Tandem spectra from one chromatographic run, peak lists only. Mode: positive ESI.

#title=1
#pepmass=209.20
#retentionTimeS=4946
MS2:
149.0435, 100
191.1007, 72
167.0846, 48
139.1553, 8

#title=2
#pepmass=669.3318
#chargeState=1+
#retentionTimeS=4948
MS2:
652.4169, 100
295.2881, 99
340.0626, 34
651.7753, 28
552.6626, 21
650.8394, 13
277.3224, 10
311.3417, 7
283.2587, 7
609.5551, 4
312.2000, 4
660.9214, 4
522.8187, 3
165.1816, 3
613.5414, 3
611.3655, 3
391.2245, 3
566.4230, 3
524.4257, 3
370.2575, 2
639.4214, 2
595.5671, 2

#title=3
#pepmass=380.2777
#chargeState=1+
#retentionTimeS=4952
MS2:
380.2768, 100
363.3155, 20
362.4359, 18
348.1754, 8
275.9021, 7
320.2081, 6
278.7180, 5
323.1594, 5
306.3306, 4
179.0789, 4
264.2441, 4
227.1750, 4
122.9680, 4
294.1241, 4
244.1630, 4
223.0060, 3
294.8086, 3
344.1981, 3
164.1799, 3
213.0553, 2
240.0750, 2
309.3623, 2

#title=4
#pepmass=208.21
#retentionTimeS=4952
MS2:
100.1116, 100
147.0475, 80
182.1888, 72

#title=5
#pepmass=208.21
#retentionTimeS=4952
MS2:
149.1512, 100
182.2121, 98
139.1340, 84
167.0442, 62
191.1476, 47
153.1712, 40
133.0925, 22
148.0838, 19
136.0733, 10
82.9658, 10
113.0601, 7

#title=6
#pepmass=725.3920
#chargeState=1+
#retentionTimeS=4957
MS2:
608.7475, 100
708.4658, 75
666.5203, 41
707.7196, 34
364.3373, 31
627.6841, 22
365.4152, 16
706.9688, 14
340.0963, 12
580.7952, 10
594.8065, 9
667.5726, 5
556.5117, 5
668.4594, 5
481.4260, 5
690.4578, 4
586.4238, 4
362.3509, 4
584.6025, 4
221.1848, 4
497.4585, 3
699.7314, 3

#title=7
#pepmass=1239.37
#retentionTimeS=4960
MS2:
1221.9008, 100
1204.1398, 55
828.9401, 43
1126.3691, 42
699.8026, 41
897.8056, 38
1237.6335, 36
958.8705, 34
1075.1259, 32
1222.9020, 32
1181.7695, 28
878.8575, 27
588.3954, 25
1183.4307, 23
897.1296, 23
871.9880, 21
1101.8488, 20
656.6667, 15
666.7009, 14
833.5398, 11
1014.2078, 11
1111.3528, 10

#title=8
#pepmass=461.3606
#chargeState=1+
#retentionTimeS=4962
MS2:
303.1175, 100
289.1124, 100
141.1759, 82
155.1943, 76
307.1792, 48
85.1003, 43
321.2840, 43
99.0794, 41
148.9811, 13
113.1186, 7
287.6954, 4
301.3602, 4
443.3203, 4
167.1365, 4
444.4157, 3
403.3291, 3
377.0854, 2
401.2314, 2

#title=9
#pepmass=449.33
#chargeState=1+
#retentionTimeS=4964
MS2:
291.1867, 100
290.1856, 75
141.0935, 73
142.1250, 54
85.1168, 36
309.2013, 33
308.2515, 27
99.0956, 25
289.1665, 24
431.3565, 19
143.1416, 18
307.2817, 9
433.0755, 8
149.0525, 8
150.9076, 4
371.2632, 3
166.8811, 3
277.1386, 2
392.9856, 2
233.1727, 2
179.1773, 2
351.2365, 2

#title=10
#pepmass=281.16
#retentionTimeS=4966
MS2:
150.0266, 100
151.0285, 62
149.0232, 61
281.1588, 22
223.9199, 15
237.1070, 14
177.1319, 12

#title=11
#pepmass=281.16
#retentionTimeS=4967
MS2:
207.0758, 100
206.0750, 43
205.1303, 21
263.3102, 20
151.0414, 17
150.0166, 13
149.0977, 12
264.3297, 10

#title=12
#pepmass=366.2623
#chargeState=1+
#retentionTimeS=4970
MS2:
349.2784, 100
309.0990, 89
308.2185, 57
348.2439, 51
306.3301, 37
321.3466, 30
324.3721, 28
331.3523, 26
200.9842, 25
338.3237, 23
289.3206, 18
340.2018, 17
227.1111, 16
307.0460, 15
139.1417, 15
154.9572, 14
203.0102, 13
296.2190, 11
242.1129, 10
212.0367, 10
312.3194, 10
228.2330, 10

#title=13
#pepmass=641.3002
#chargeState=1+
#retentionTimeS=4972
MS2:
624.1921, 100
267.2208, 54
340.0647, 14
622.8500, 13
583.3740, 4
581.6583, 3
524.6990, 3
606.6555, 3
559.2449, 3
605.8562, 2
487.4695, 2
479.5727, 2
413.4869, 2

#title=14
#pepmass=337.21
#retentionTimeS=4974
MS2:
293.2479, 100
279.1194, 99
249.1367, 82
301.0199, 75
149.1913, 60
147.8511, 55
295.1951, 51
209.1824, 48
240.2808, 46
321.2593, 44
147.1647, 40
132.8687, 39
310.2868, 36
137.9409, 33
283.3155, 33
302.1330, 31
121.1358, 30
324.3374, 28
205.1829, 27
206.2420, 26
308.8533, 24
246.2546, 24

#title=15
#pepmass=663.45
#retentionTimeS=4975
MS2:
551.3267, 100
495.2639, 79
607.3888, 54
663.4528, 9
439.2025, 5

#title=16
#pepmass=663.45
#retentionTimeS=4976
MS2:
607.4374, 100
551.4474, 15
646.8234, 14

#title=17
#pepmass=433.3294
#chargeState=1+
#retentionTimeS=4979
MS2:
289.1206, 100
275.0642, 95
127.0755, 66
141.0936, 62
85.0745, 34
293.1961, 26
307.1775, 24
99.0701, 23
149.0722, 21
416.2998, 10
320.8725, 10
322.9234, 10
415.3320, 5
167.1257, 3
373.3611, 3
375.2969, 3
210.9893, 3
401.2231, 2

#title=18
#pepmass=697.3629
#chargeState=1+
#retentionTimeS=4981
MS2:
680.2604, 100
323.3435, 82
340.0372, 26
305.2788, 20
580.8068, 20
679.1129, 18
678.1930, 4
677.2512, 4
639.6603, 3
613.7472, 3
634.1743, 2
552.7249, 2
581.5452, 2
471.0035, 2

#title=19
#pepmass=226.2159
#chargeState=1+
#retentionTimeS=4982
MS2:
208.1228, 100
180.2001, 61
209.1663, 44
166.1595, 44
169.1631, 24
151.1206, 16
140.0862, 15
184.9054, 14
181.1229, 12
193.1781, 12
58.0395, 11
186.1463, 9
138.1297, 9
152.1642, 8
192.2175, 7
165.1413, 6
210.1676, 5
150.1067, 4
197.2440, 4
194.7849, 3
128.0148, 2

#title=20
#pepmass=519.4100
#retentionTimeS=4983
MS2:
501.5688, 100
502.4018, 67
503.4457, 55
459.2212, 29
283.3174, 28
333.1360, 21
461.3554, 21
483.1204, 20
462.4706, 18
407.4492, 17
434.2959, 16
508.1511, 15
453.8343, 14
365.3871, 14
359.2270, 12
275.2937, 12
432.3932, 12
445.3666, 11
151.1132, 11
278.3241, 11
491.2550, 10
387.2747, 10

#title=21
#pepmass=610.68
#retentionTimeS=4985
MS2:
355.0035, 100
592.8004, 70
591.7665, 58
356.1059, 26
593.8730, 17
550.2678, 8
297.3428, 7

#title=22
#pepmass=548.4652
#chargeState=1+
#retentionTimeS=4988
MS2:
530.6020, 100
531.4390, 76
349.0183, 33
413.1855, 32
489.3269, 32
229.1007, 22
385.1670, 22
418.4326, 21
491.4598, 20
305.3424, 18
462.5246, 17
519.5527, 17
356.2865, 17
503.4363, 16
408.1229, 15
325.1308, 15
379.2055, 13
451.7250, 13
512.3909, 13
310.3811, 13
463.5124, 12
475.4291, 11

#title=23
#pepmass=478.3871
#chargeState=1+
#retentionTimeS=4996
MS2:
419.8510, 100
360.8366, 38
102.1273, 25
304.9036, 24
322.9141, 23
167.9938, 16
103.1304, 9
263.8994, 7
271.7284, 5
465.1028, 4
288.8091, 4
377.8412, 4
460.2258, 4
173.0003, 4
449.2286, 4
358.8933, 4
460.1028, 4
237.0919, 4
111.0748, 3

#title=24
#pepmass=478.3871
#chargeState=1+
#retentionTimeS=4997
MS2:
460.3710, 100
461.4242, 65
419.2272, 51
420.2697, 33
403.3715, 22
470.0242, 19
391.6940, 18
404.4632, 18
421.3730, 17
405.3042, 16
469.1827, 16
393.8372, 15
349.1983, 13
376.9226, 13
447.3573, 13
437.2416, 12
339.2687, 11
225.2133, 11
362.3806, 10
402.2065, 9
366.2766, 9
287.2749, 9

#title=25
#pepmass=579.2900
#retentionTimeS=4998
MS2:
301.0983, 100
562.6396, 44
352.3713, 5
296.3087, 4
518.8471, 3
571.1067, 3

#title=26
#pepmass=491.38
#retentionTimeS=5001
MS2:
473.5492, 100
474.4624, 55
435.4811, 39
431.3430, 31
455.4649, 20
433.3967, 20
308.1826, 17
253.2455, 17
365.3486, 17
432.2167, 15
295.2032, 15
406.4547, 15
449.0687, 14
270.2965, 13
322.1065, 12
447.4460, 12
483.3876, 11
430.4397, 10
373.1183, 9
347.1517, 9
434.1205, 9
343.2748, 8

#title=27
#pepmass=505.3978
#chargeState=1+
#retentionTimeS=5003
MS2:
496.8883, 100
487.3895, 99
447.2076, 44
251.1953, 37
488.3658, 35
393.6769, 34
469.3059, 29
489.0826, 29
445.0811, 29
449.4303, 28
469.9111, 27
235.1888, 25
411.3599, 24
255.2927, 23
319.1575, 23
497.5715, 22
277.8166, 19
281.1363, 18
464.3570, 18
163.1338, 17
223.2172, 17
270.2024, 17

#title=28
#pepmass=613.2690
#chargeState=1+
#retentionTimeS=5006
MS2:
596.3602, 100
239.2983, 39
595.5934, 30
340.1180, 19
357.1482, 8
356.2161, 8
555.3002, 5
358.2076, 5
604.7709, 5
311.1212, 5
341.1863, 4
553.6969, 4
529.2692, 4
355.3367, 3
597.1888, 3
359.1533, 3
566.6694, 3
577.1122, 2
399.2071, 2

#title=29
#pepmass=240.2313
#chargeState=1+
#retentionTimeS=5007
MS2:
181.1098, 100
180.2225, 83
182.1406, 73
222.1574, 66
223.1769, 52
207.2136, 30
164.2107, 30
125.0076, 11
114.0400, 7
158.1163, 7
170.0607, 5
197.0221, 4
198.0503, 4
205.1440, 4
209.2176, 4
118.0161, 3
95.1207, 2

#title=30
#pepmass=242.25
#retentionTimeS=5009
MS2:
184.2149, 100
182.0027, 48
196.2163, 45
224.2337, 37
183.1475, 22
225.2107, 19
200.1453, 15
156.1703, 6
180.1753, 6
178.0243, 4
165.0265, 3
154.1548, 3
207.2075, 3
115.0528, 2
206.1530, 2
198.9832, 2
169.2055, 2

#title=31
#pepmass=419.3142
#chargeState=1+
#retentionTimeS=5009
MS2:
360.8378, 100
149.0231, 17
335.8299, 4
153.0120, 3
205.0626, 3
321.7190, 3
265.2043, 3
330.3623, 3
130.9909, 3
204.2343, 3

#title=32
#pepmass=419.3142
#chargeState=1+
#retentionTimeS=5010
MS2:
275.1780, 100
127.0926, 89
293.1332, 34
261.2104, 34
149.1118, 28
141.1741, 27
289.1287, 21
361.1106, 20
401.2755, 17
359.3670, 14
402.1511, 9
307.2658, 8
329.1284, 7
279.1113, 6
363.2519, 4
385.3329, 4
335.1682, 4
336.1058, 4
313.3645, 4
378.2767, 3
384.3792, 3
387.2104, 3

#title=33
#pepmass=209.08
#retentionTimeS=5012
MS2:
149.0668, 100
191.0141, 93
167.0006, 61
139.1607, 6
189.9715, 4
100.1116, 3
167.9807, 2

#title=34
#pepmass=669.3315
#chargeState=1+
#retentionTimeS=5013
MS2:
652.3754, 100
339.9787, 38
651.7644, 25
552.7595, 23
277.3403, 15
311.3591, 8
283.3548, 6
651.1575, 6
611.4506, 5
435.9668, 5
538.6005, 4
650.4122, 3
545.4983, 3
524.8535, 2
574.4308, 2
609.4825, 2
537.5216, 2

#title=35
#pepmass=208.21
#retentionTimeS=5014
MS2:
100.1112, 100

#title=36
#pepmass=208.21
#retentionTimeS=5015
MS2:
191.0638, 100
148.9642, 65
166.9916, 65
139.1576, 39
167.9382, 25
112.1093, 11
202.2348, 8
151.1139, 6

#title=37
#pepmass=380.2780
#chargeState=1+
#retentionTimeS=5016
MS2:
363.3524, 100
362.4177, 73
321.1803, 36
346.2383, 22
322.2815, 21
352.3996, 16
248.8109, 15
357.0874, 15
270.1457, 14
364.1862, 13
265.7348, 9
324.7025, 9
245.1696, 9
319.3272, 9
167.1346, 9
162.1928, 8
348.2539, 6
294.9898, 6
174.1459, 5
304.1541, 5
309.1067, 5
194.1729, 4

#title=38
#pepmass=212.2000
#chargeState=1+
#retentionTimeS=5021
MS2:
71.9955, 100
152.1937, 55
57.9850, 33
195.2100, 30
194.1611, 27
138.1669, 12
169.2102, 12
168.1758, 7
153.1642, 7
171.8675, 6
171.1995, 4
167.1888, 4
150.1245, 3
177.1788, 2

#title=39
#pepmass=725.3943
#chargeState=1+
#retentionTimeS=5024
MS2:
608.7758, 100
708.5024, 42
666.6077, 37
364.3469, 17
339.9938, 17
333.3795, 16
707.8498, 15
717.4740, 14
627.5969, 14
667.7589, 9
706.9999, 8
365.3578, 7
580.7397, 7
594.8142, 5
682.8150, 4
601.7224, 4
681.2011, 4
662.9103, 4
668.7897, 4
578.6654, 4
607.4639, 3
551.6119, 3

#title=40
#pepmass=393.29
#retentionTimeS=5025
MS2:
376.2997, 100
281.2125, 46
375.3823, 27
149.0638, 25
151.1174, 24
280.3119, 22
150.1009, 22
335.3115, 8
261.2427, 8
357.3984, 7
71.1054, 6
123.1528, 6
334.3257, 5
166.9646, 5
155.1035, 5
263.1541, 4
351.7884, 4
279.7058, 4
333.1573, 4
169.1675, 4
207.0940, 3
175.2128, 3

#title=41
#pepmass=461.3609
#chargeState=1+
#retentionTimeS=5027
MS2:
289.1101, 100
141.1048, 81
303.0607, 78
155.1505, 62
99.1037, 46
307.1649, 40
85.1068, 40
321.2862, 30
149.0585, 9
443.2504, 6
167.1021, 5
403.3503, 3
97.1354, 3

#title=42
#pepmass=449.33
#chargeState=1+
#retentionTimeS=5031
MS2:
290.1786, 100
291.2004, 92
142.1666, 78
141.1517, 71
289.1599, 52
309.2430, 36
308.2555, 34
431.5229, 24
307.2752, 15
392.9441, 7
149.1299, 7
432.5243, 6
151.0839, 5
421.6941, 4
253.1765, 4
324.2235, 4
167.1770, 3
390.2143, 3
341.1795, 3
205.1132, 3
391.0334, 3
265.2972, 3

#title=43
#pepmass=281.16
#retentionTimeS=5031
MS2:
150.0267, 100
151.0276, 86
149.0228, 83
130.0658, 17
116.9522, 17
101.8552, 15
180.0865, 14

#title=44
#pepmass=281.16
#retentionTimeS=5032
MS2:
207.1028, 100
206.0824, 40
263.1617, 15
150.0556, 13
151.0591, 12
205.2584, 11
264.2045, 9
149.1017, 8
224.2318, 3
245.1075, 3
240.0257, 2
265.3194, 2

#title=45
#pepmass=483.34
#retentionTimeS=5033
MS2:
466.4147, 100
465.3642, 88
329.1835, 59
423.3946, 57
475.1306, 45
343.3587, 33
283.2553, 33
399.2102, 26
330.2971, 26
284.2332, 25
171.0349, 22
355.3592, 21
441.3093, 21
227.1552, 21
437.3284, 21
426.1766, 21
425.4720, 20
408.3409, 16

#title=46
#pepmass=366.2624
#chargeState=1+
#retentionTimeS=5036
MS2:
349.3792, 100
309.0643, 57
348.3080, 56
340.2574, 33
213.2701, 18
294.3158, 14
283.2057, 13
161.2060, 12
266.2866, 11
325.3983, 9
183.1012, 9
166.1756, 9
292.3419, 8
289.3595, 8
336.3389, 8
267.0161, 7
309.6729, 7
188.1923, 7
239.0982, 6
293.1819, 6
210.2593, 5
138.1588, 5

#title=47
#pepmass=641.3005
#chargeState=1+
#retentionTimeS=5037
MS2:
624.2469, 100
267.2793, 46
340.0627, 9
622.7028, 7
524.7981, 3
137.1100, 2
582.7594, 2
520.3317, 2

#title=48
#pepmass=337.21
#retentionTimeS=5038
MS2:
319.3959, 100
320.3554, 52
263.3097, 37
295.2828, 33
275.2161, 23
175.2273, 21
191.1587, 19
163.2104, 17
123.0084, 13
267.1625, 11
223.2205, 10
118.9677, 10
294.1136, 10
162.1546, 9
185.0778, 9
177.2006, 9
255.2775, 8
303.3692, 8
252.0995, 8
99.8555, 8
161.1866, 7
205.1117, 7

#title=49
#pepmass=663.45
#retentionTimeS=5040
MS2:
551.3268, 100
495.2639, 76
607.3892, 48
663.4480, 8
439.2019, 6

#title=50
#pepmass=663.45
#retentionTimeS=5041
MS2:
607.4371, 100
551.3551, 14
646.8944, 6

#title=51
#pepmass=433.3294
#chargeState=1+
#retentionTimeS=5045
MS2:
275.1967, 100
289.1037, 86
141.1077, 69
85.1092, 42
293.2184, 30
307.1602, 20
148.9952, 17
415.3998, 12
322.9204, 7
320.9281, 6
274.2711, 5
416.2492, 5
302.2177, 4
154.1823, 4
273.1507, 3
373.8623, 3
125.9500, 2

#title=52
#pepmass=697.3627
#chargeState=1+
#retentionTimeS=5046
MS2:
323.2958, 100
680.4233, 96
679.7496, 29
340.0737, 25
580.7391, 19
678.8644, 17
305.3453, 11
639.6626, 6
207.1529, 5
638.6219, 5
552.6592, 4
677.4996, 4
653.6098, 3
681.3043, 3
637.6243, 3
662.4731, 3
327.3187, 2
578.7001, 2
573.5125, 2
611.3710, 2
179.1991, 2

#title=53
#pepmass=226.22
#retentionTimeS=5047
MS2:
166.1579, 100
209.1206, 54
58.0364, 45
184.2119, 35
155.1660, 29
185.0746, 28
168.2177, 27
186.1464, 24
167.1815, 19
149.1758, 17
152.1510, 12
130.1182, 7
151.1899, 5
113.1521, 5
183.1451, 3
162.9954, 3

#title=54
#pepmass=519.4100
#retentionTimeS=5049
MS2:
519.4124, 100
501.5663, 35
502.5388, 18
503.4400, 17
461.1891, 17
477.5207, 7
445.1500, 7
249.2210, 7
468.8773, 6
437.1130, 6
505.0403, 5
483.7075, 5
280.0566, 5
474.3561, 5
460.3276, 5
313.3098, 4
436.2453, 4
255.2664, 4
434.3492, 4
406.2083, 4
217.0895, 3
425.2968, 3

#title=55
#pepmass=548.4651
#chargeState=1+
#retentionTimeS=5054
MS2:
530.5849, 100
531.4016, 94
489.4070, 41
490.4129, 40
512.5555, 26
349.4308, 25
461.3205, 24
540.0859, 23
326.2155, 21
418.2735, 21
251.2781, 20
540.9531, 20
513.4502, 18
491.3596, 18
463.0910, 17
459.2731, 17
313.2440, 16
419.2619, 16
266.2168, 16
492.4131, 15
532.0518, 15
417.2737, 14

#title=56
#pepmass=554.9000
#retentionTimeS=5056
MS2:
537.8525, 100
536.6979, 21
354.4032, 13
519.3564, 5
271.3104, 4
497.5438, 4
313.2444, 4
546.2982, 3
470.3932, 3
521.4516, 3
270.0129, 3

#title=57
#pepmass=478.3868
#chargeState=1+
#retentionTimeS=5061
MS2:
419.8510, 100
360.8382, 38
102.1273, 29
322.9139, 28
304.9038, 27
167.9933, 15
263.8994, 8
226.0534, 5
123.8945, 5
103.1302, 5
427.6999, 4
334.1131, 4
281.7561, 4
182.7832, 4
99.1035, 4
466.2787, 4
118.1502, 3
127.1417, 3

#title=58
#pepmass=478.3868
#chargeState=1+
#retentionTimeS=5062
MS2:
460.4692, 100
419.3168, 72
461.3499, 69
433.3925, 32
334.2423, 27
343.3239, 24
420.2844, 22
102.1388, 21
449.7616, 19
421.6730, 18
167.9187, 18
393.3415, 17
423.2486, 16
151.1994, 15
309.2053, 15
225.1718, 14
462.2813, 14
443.2661, 12
437.1751, 11
389.2429, 11
154.9268, 11
436.1377, 11

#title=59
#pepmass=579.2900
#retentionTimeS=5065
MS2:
301.1806, 100
562.6163, 23
561.3181, 4
324.3021, 3
301.8160, 3
519.4880, 3

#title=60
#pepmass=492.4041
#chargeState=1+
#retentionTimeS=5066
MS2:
447.3000, 100
474.4652, 93
475.4657, 47
434.3441, 34
432.4839, 29
270.2650, 22
446.6749, 17
462.3595, 14
447.9943, 14
436.0582, 14
403.3832, 12
301.8557, 10
296.1817, 10
455.2456, 9
340.0223, 9
393.3173, 9
356.3069, 8
303.1170, 8
483.3602, 8
334.3333, 7
205.1044, 7
484.4556, 7

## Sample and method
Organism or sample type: Homo sapiens
Mass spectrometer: LTQ Orbitrap Velos
Sample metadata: treatment: mock infection; extract: MPLEx chloroform phase (lipids); time: 48 h; method: lipidomics, positive mode, HSS T3 column, LTQ Orbitrap Velos; material: primary human microvascular endothelial cells
Study: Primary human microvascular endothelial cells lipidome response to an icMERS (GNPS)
